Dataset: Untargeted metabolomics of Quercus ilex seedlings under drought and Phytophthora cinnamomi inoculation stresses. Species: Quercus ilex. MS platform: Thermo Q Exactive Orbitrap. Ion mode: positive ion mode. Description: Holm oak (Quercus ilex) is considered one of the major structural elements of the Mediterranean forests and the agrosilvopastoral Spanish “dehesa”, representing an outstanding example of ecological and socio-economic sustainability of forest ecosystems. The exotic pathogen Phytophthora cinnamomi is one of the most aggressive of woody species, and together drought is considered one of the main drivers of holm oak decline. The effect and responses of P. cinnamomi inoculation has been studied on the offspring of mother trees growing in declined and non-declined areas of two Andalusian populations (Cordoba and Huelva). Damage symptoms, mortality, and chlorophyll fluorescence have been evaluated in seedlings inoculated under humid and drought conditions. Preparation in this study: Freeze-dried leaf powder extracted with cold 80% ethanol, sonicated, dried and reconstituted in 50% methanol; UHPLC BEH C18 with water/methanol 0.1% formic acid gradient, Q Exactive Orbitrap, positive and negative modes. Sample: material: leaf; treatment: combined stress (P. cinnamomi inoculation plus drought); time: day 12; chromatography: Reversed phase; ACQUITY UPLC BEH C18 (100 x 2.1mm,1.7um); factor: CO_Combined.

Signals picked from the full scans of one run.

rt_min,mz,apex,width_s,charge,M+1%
7.19,516.185,1.2e6,3,1,24
7.19,447.222,4.8e6,3,1,23
7.19,464.248,4.4e6,4,1,22
7.20,311.148,5.2e6,10,1,18
7.20,439.229,3.8e6,3,1,23
7.20,621.287,1.2e6,3,1,32
7.20,243.088,2.7e6,3,2,19
7.21,267.098,1.8e6,3,2,22
7.22,531.219,1.8e6,4,1,29
7.22,529.261,1.6e6,4,1,27
7.22,327.158,1.2e6,3,1,21
7.23,543.240,1.1e7,3,1,26
7.23,521.258,1.3e6,3,1,32
7.23,463.216,2.0e6,3,-,-
7.24,183.138,3.2e6,4,1,13
7.24,947.407,2.9e6,3,1,53
7.24,115.039,2.1e6,3,-,-
7.24,223.130,3.3e6,3,1,12
7.24,363.310,2.8e6,3,-,-
7.24,482.190,2.5e6,3,1,14
7.24,533.189,2.3e6,3,1,24
7.24,475.200,1.6e6,3,2,50
7.24,133.049,1.5e6,2,-,-
7.24,265.104,1.4e6,3,-,-
7.24,439.193,1.2e6,3,1,24
7.25,466.264,9.3e6,3,1,26
7.25,137.132,3.9e6,3,1,12
7.25,357.260,2.5e6,5,1,19
7.25,386.295,2.0e6,3,1,17
7.25,221.153,4.3e6,3,1,16
7.26,399.271,3.9e6,3,1,24
7.26,243.135,1.6e6,3,1,19
7.26,293.135,5.9e6,3,1,15
7.26,135.116,5.8e6,4,1,11
7.26,255.090,3.5e6,3,1,11
7.26,253.143,3.0e6,3,1,15
7.26,107.085,2.7e6,4,-,-
7.26,153.127,2.1e6,4,-,-
7.26,271.153,1.8e6,3,1,20
7.26,135.080,1.4e6,4,-,-
